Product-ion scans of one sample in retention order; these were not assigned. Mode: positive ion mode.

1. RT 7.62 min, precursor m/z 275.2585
92.0582 7427
95.0728 10000
109.1039 7427
121.0767 8428
121.1024 5000
164.1423 3713
169.1227 4429
175.1574 5288
206.1389 5288
211.0477 3286
231.1783 2571
234.1826 5859
249.2260 6431
257.1782 4570
258.2520 4570
259.2069 7285

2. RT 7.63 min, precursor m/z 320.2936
107.0816 321
117.0659 457
133.0972 338
147.1234 465
149.0944 491
165.1199 398
178.1372 389
181.1236 601
192.1233 406
193.1136 398
249.2027 457
252.1860 152
252.2415 355
283.1670 237
285.2144 338
301.2220 330
302.2261 575
305.3077 355
309.6772 93
320.2913 10000

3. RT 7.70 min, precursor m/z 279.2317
82.0753 486
93.0754 551
95.0847 2194
97.0967 793
109.1059 999
117.0715 654
123.1112 765
137.1205 598
137.1357 2147
139.0301 457
149.1375 476
151.1174 598
159.1143 588
163.1265 411
165.1340 682
173.1310 645
177.1222 588
177.1544 420
179.1379 1326
182.1226 439
187.1350 392
191.1422 579
195.1412 1121
223.1625 560
261.1978 878
261.2209 906
277.2069 822
279.2354 10000

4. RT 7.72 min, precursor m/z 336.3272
91.0481 297
95.0776 258
97.1072 254
109.0836 285
111.0386 211
111.1201 355
125.8770 246
147.1155 226
156.1517 316
164.1435 230
165.1704 238
166.1105 211
170.1540 230
171.1534 297
184.1635 504
196.1481 371
196.1667 344
207.1457 211
212.2009 277
221.2303 258
226.2120 215
243.1985 230
245.2291 265
252.2302 336
261.2205 488
267.1512 207
318.1926 234
336.3243 10000

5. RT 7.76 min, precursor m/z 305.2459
85.9557 1584
93.0665 4752
109.1050 6139
178.1052 4851
205.0960 3465
209.0357 1683
236.2013 5050
237.1982 5446
241.1913 4455
243.1647 4257
244.1314 6535
278.2784 7129
287.1702 4851
303.1997 6832
303.2276 10000

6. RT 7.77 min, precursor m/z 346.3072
95.0785 384
126.0645 355
137.0960 309
163.0450 349
163.0743 515
164.0793 630
165.0289 315
176.1373 275
177.1187 378
181.1238 275
182.1607 344
191.1365 349
200.1942 298
201.1606 395
202.1445 327
222.2016 292
238.2219 264
243.2081 281
251.2115 223
290.2450 235
309.1063 252
320.2990 235
327.1877 223
329.2671 332
344.1960 229
344.2727 361
344.2987 493
346.3054 10000

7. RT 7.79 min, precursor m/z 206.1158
107.0683 1090
119.0490 746
136.0362 1105
136.0720 7344
137.0804 1177
138.1219 574
189.1080 703
206.1151 10000

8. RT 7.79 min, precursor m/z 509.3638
109.1015 453
129.0382 569
138.0672 1003
139.0712 1428
140.0820 1479
165.0514 1289
169.0846 538
180.0763 1135
185.0589 770
186.1886 681
189.1195 468
203.1075 438
228.0981 1626
229.0867 360
229.1521 403
289.2499 349
295.2311 453
297.2449 608
305.2480 438
307.2982 743
324.3323 430
335.1914 406
446.3699 666
491.3618 681
506.3754 418
507.3019 1742
507.3316 2025
509.3679 10000

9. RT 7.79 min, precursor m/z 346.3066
105.0342 4849
105.0459 4538
105.0600 7115
122.0962 1753
158.1163 6084
163.0746 10000
163.1324 6702
163.8280 2784
164.0799 8453
174.1076 7115
179.1892 4742
192.1324 10000
194.0591 6395
205.0654 3198
215.1796 7631
239.2391 3609
249.1469 7426
250.2064 7529
260.1999 4227
268.1995 5053
272.2537 5053
274.1973 5880
305.3462 3609
326.3206 3300
344.3024 3404
344.3297 3404

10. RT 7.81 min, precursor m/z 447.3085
99.0852 324
149.0936 293
167.0696 810
167.1099 315
178.0626 306
180.1312 324
195.1701 302
240.1955 1305
247.1891 279
263.2283 279
275.2050 580
276.1939 500
277.2109 347
289.2001 333
301.1798 302
303.1341 356
303.1781 1260
303.2298 10000
304.2337 2705
328.2594 270
342.9926 311
348.3351 329
375.2440 288
431.3494 288
445.1637 279
445.2297 990
445.3357 1611
447.3047 5518

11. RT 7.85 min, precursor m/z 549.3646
149.0947 2507
177.1306 2997
186.0907 2681
189.1359 3112
202.0618 2739
205.1900 2594
224.1768 2536
235.2036 3833
254.1426 2652
258.1919 3141
269.2138 2739
271.2228 2968
275.1635 3199
275.2103 8819
277.2123 7464
279.2279 3373
293.2114 10000
295.2334 3689
305.2381 4294
337.0794 2565
438.3220 3054
486.3541 5906
529.3902 3315
530.4370 3083
531.4053 2968
546.3333 2623
547.3616 8298
547.4370 5964

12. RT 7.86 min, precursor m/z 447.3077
93.0666 1172
104.0692 790
115.0749 1682
124.0417 1057
132.1020 764
147.0861 905
167.0681 2332
217.0829 866
233.0998 586
234.2211 751
246.2208 751
249.1390 764
273.1313 714
287.0947 649
303.2282 6343
304.1922 1388
304.2286 1414
315.0829 1070
316.1077 853
333.2073 764
336.3244 714
337.2275 586
428.3400 777
445.1925 1439
445.2241 5098
445.2581 2166
445.3290 3872
447.3123 10000

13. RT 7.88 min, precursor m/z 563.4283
81.0673 211
179.1384 481
189.1028 256
193.1207 296
265.2486 1003
267.2338 218
277.2161 564
283.2234 220
283.2657 458
292.2084 213
295.2256 833
296.2326 360
299.1866 220
309.1942 242
311.2263 263
317.1993 612
335.1483 263
335.1694 275
335.2235 2025
336.2197 465
545.4149 232
547.4166 327
547.5070 403
560.4274 242
560.4946 273
561.2734 223
561.4144 1885
563.4282 10000

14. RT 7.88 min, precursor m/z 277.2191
91.0509 3898
93.0502 4840
147.1203 10000
159.1257 2075
161.1289 2516
170.0699 2075
179.1365 2831
191.0748 4969
205.1557 3332
207.1275 5093
214.1665 2264
237.2769 817
257.2503 2327
259.1835 6162
259.2152 3019
260.1873 3332

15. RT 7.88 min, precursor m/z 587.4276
211.1316 736
229.1458 927
277.2105 1111
278.2199 784
279.1809 777
289.1772 1248
291.1956 2168
292.2007 1302
293.2036 927
295.2006 845
295.2229 1425
306.2066 3621
307.1837 961
307.2094 1166
309.2096 743
317.2076 2100
318.2124 1282
335.2102 1282
378.2938 1077
417.3293 852
568.4458 757
569.4282 880
570.4157 1274
570.4606 777
584.3983 736
585.2858 900
585.4169 10000
587.4272 9331

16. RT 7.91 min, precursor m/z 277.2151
77.0414 1194
91.0589 923
95.0737 1306
107.0840 860
121.0696 908
135.1176 892
147.0674 732
149.1313 748
151.1185 764
163.1438 526
163.8542 462
165.1297 908
174.1381 1115
178.9738 637
179.1273 796
195.1484 1083
207.1296 1465
213.1399 748
221.1010 621
222.1352 748
233.2013 414
249.2328 748
259.2026 605
275.1804 621
275.2640 828
277.2111 10000

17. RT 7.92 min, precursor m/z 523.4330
93.0721 584
95.0846 684
105.0712 465
109.0999 538
123.1183 881
149.1355 438
151.1142 898
161.1339 533
165.1262 1244
173.1218 1138
177.1272 2090
179.1450 1100
189.1119 4514
195.1377 2050
196.1398 468
211.2056 4326
212.2071 660
213.1486 741
249.2195 487
259.2014 714
277.2170 8779
278.2182 2258
295.2249 10000
296.2290 2996
297.2331 468
351.3284 1141
505.4230 955
521.3826 525

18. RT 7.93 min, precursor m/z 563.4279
137.0931 459
165.1197 603
195.1022 454
235.1377 297
235.1783 361
236.1497 378
249.1758 327
253.2022 314
277.2164 1176
281.1955 348
284.1655 459
289.1734 319
291.1983 1202
293.2135 989
295.2314 510
307.1921 331
335.2152 2539
336.2274 768
340.2337 310
356.2086 331
543.4733 352
544.4387 297
546.3316 374
560.3968 391
560.5293 327
561.3005 612
561.4137 3164
563.4260 10000

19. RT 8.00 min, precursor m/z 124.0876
83.0641 828
124.0871 10000

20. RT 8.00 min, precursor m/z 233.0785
192.1444 1621
192.8120 549
233.0774 10000

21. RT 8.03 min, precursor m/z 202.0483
87.0317 1214
132.0989 994
202.0518 10000

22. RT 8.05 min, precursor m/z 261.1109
133.0952 7930
149.1310 10000
241.1861 6381
247.3063 4657

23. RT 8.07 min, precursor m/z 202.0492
132.1051 1654
184.1558 1388
202.0530 10000

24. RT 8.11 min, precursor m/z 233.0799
232.9748 1158
233.0783 10000
233.1492 1650
233.2087 1576

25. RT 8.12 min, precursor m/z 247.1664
107.0746 2367
124.0667 3181
124.0849 10000
245.2276 989
247.1626 5195

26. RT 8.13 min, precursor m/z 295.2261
95.0843 2303
96.0910 1235
99.0815 3140
100.0840 1335
150.1348 985
151.1143 1185
161.1368 1753
163.1124 1536
163.1516 1085
165.1285 1085
171.1059 1653
173.1425 1119
179.1453 1636
185.1237 1135
189.1144 2203
190.1071 1135
223.2074 1235
242.2090 1035
249.2228 1052
260.1205 1403
275.1971 1069
277.1696 2020
277.2217 10000
278.2237 1586
293.1350 1235
293.1870 1035
293.2118 2036
295.2222 7944

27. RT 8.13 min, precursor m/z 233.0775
136.0862 10000
147.1107 7497
161.0567 5732

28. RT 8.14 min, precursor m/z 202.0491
131.9769 1002
142.1203 949
184.1226 211
202.0476 10000

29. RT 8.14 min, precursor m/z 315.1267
105.0269 1204
109.1026 618
137.1277 840
139.0992 935
149.0623 10000
150.0647 2297
167.1028 1014
185.1255 697
203.1003 776
239.2458 222
269.0929 586
277.2131 634
279.2166 666
295.0795 396
295.2339 1537
297.2397 760
313.2678 396
313.3317 1600

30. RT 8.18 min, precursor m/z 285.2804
81.0420 3044
85.0967 7538
90.0676 9275
91.0620 4637
103.0706 10000
112.0878 5652
123.1226 6377
125.0941 8263
136.1274 5509
177.1622 9714
178.1714 7106
181.0584 1594
183.1193 6959
191.1453 7246
191.1794 8117
196.1533 6088
201.1850 4205
203.0234 5798
209.8596 7106
221.8207 4637
247.2475 7831
266.2621 4930
269.2212 2754

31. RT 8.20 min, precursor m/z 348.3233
93.0638 964
111.0819 584
190.1526 438
200.0719 1182
212.2012 613
243.2486 307
249.2178 613
262.1532 759
274.2062 730
277.2104 380
277.2356 511
279.1596 526
282.2519 657
344.0424 598
346.1972 759
346.2612 759
348.3207 10000

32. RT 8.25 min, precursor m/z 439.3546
161.1368 648
201.1966 717
206.1850 821
231.1001 636
231.1603 763
233.1192 636
233.1470 648
245.1140 532
255.1363 578
272.1379 613
275.1895 462
299.0458 682
301.2017 925
319.2337 543
325.3299 486
338.2595 543
343.2391 751
344.1846 543
352.2937 1318
352.3225 1086
352.3637 2671
355.3070 566
379.3052 543
379.3708 451
406.3276 566
422.3813 578
423.3419 486
439.3506 10000

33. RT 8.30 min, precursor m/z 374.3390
100.0849 218
130.1253 312
149.0369 192
202.1090 249
221.9955 104
246.2143 192
262.2097 302
304.3013 197
306.2364 187
315.1078 203
329.2067 73
342.1500 203
355.2508 151
356.3055 114
358.2576 224
358.3092 192
370.7737 156
372.0768 114
372.2842 229
372.3309 177
374.3382 10000

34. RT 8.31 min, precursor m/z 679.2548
194.0842 211
223.1357 201
236.1571 204
243.1004 226
243.1733 220
284.2132 610
293.2062 607
295.2031 459
326.3002 220
326.3409 1248
327.3430 264
331.1843 220
337.1047 6265
338.1111 1395
352.3546 641
353.3564 340
362.3094 308
365.1356 10000
366.1406 3035
367.1238 302
375.3194 255
659.4595 223
660.5358 264
676.4437 270
676.5135 418
677.5146 641

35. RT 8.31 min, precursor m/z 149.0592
105.0336 10000
105.0452 6739

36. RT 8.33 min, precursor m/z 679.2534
133.0942 338
173.1304 460
220.1946 351
242.2087 364
261.1515 351
278.2225 377
284.2249 653
290.2215 439
293.2065 495
294.2335 351
313.2255 408
337.0277 552
337.1065 5356
338.1014 890
352.3431 697
352.3690 412
365.0224 381
365.0514 565
365.1351 10000
366.1443 3184
378.2199 412
378.2942 443
379.2767 539
675.4730 399
676.5034 653
677.4184 443
677.4852 732
677.5549 452

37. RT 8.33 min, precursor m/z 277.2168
99.0773 1345
109.0677 1168
123.0620 1625
137.0958 1345
149.1169 1168
153.1182 1091
161.1319 1548
162.1107 1371
163.0992 305
164.1164 1498
164.1404 330
171.1154 990
177.0699 837
178.1277 1548
179.0022 1345
179.1464 1827
191.0785 812
195.1299 1776
221.1471 1117
231.2159 1270
234.1307 1345
249.1611 736
259.2035 457
261.1867 1218
277.2172 10000

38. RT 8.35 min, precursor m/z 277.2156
93.0653 5149
95.0900 3961
99.0798 7524
109.0682 5345
135.0791 5247
135.0976 6631
135.1154 4060
149.1204 2970
151.1003 5741
172.1212 9012
181.1564 4554
193.1655 4357
195.1466 5940
204.1911 5345
230.1276 1386
241.2001 2574
249.2197 10000
259.1948 6833
275.1038 1584

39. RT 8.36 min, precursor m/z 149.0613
105.0216 1425
105.0397 1703
149.0577 10000

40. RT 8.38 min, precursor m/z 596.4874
153.1085 930
170.1197 1814
171.1158 1022
212.2030 1493
240.1941 10000
241.2037 2939
265.2131 1057
281.2474 930
293.2139 1515
309.3186 1746
310.3060 4490
311.3101 1436
314.2281 4329
327.3361 1653
328.3527 1136
333.2573 1389
339.2839 1481
463.3599 1171
578.3873 1114
578.4870 7017
579.4470 1033
579.4854 2228
580.4601 1791
593.4601 1676
593.5864 2961
594.4686 2642
594.5981 4456
596.4830 9507

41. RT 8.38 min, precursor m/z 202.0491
87.0336 1215
107.9219 405
126.0916 1113
181.8175 466
202.0484 10000

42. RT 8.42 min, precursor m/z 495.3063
109.1022 2262
119.0856 1935
172.0558 1666
173.1159 1339
185.1361 2084
194.0980 1488
195.1416 1846
213.1454 1190
214.0923 1310
230.1748 1428
235.1442 1548
236.1964 2590
238.1509 1755
263.2223 1190
277.2145 1726
293.8018 1637
309.2245 1517
309.2523 1995
322.2802 1666
327.1888 1428
409.2633 1310
418.3478 1459
428.0752 1339
476.3949 1279
490.5163 1250
492.4107 1310
493.3862 1459
495.3128 10000

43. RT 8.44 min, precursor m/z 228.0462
129.1239 10000
190.1226 5649
209.1563 8693
210.1942 9272
211.1572 7390

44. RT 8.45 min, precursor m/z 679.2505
102.0635 239
284.2177 314
293.2078 852
337.0281 454
337.1053 4219
338.1124 828
364.2767 224
365.0432 224
365.1358 10000
366.1410 2517
367.1099 208
367.1404 408
380.3135 319
676.4435 222
676.5118 473
677.4374 210
677.4994 374
677.5521 451

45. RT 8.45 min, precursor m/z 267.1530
137.1089 1627
220.1405 1653
249.0929 880
265.2681 933
267.1534 10000

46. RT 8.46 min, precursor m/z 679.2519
284.2229 219
293.2115 836
294.2154 210
337.1055 4167
338.1048 756
362.3116 251
365.1366 10000
366.1394 2678
367.1506 425
378.2639 212
397.3148 206
398.3122 249
663.5082 200
676.4953 386
676.5280 429
677.3961 435
677.5076 274
677.5566 292

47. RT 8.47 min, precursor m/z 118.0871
117.0491 2035
118.0880 10000

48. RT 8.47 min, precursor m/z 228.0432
105.0271 1179
109.1074 940
159.0101 991
181.1588 376
209.1258 1042
210.1819 1008
228.0441 10000

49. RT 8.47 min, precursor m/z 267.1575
171.1024 10000
200.1949 7446
249.1360 9359

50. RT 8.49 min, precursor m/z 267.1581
249.1555 1532
267.1599 10000

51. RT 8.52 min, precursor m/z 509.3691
107.0836 1016
138.0536 792
138.0699 1333
139.0704 660
139.1545 950
140.0732 858
152.0798 765
165.0529 2559
176.0722 884
177.0877 712
180.0810 3574
185.0597 1293
222.0833 792
227.1201 858
228.1924 726
256.2554 752
278.2237 778
284.2271 950
323.2769 1267
339.3842 818
352.2836 963
361.2888 805
375.3452 937
411.3286 805
491.2826 1082
496.3839 686
506.3891 1108
509.3697 10000

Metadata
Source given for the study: environmental samples
Acquired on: maXis
Study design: Soil swabs were collected near human cadavers placed outdoors at three facilities across four seasons to follow metabolite changes during decomposition. Blank swabs and solvent blanks were included.
Material: soil swab near human cadaver
Treatment: cadaver decomposition
Setting: semi-arid steppe facility
Method: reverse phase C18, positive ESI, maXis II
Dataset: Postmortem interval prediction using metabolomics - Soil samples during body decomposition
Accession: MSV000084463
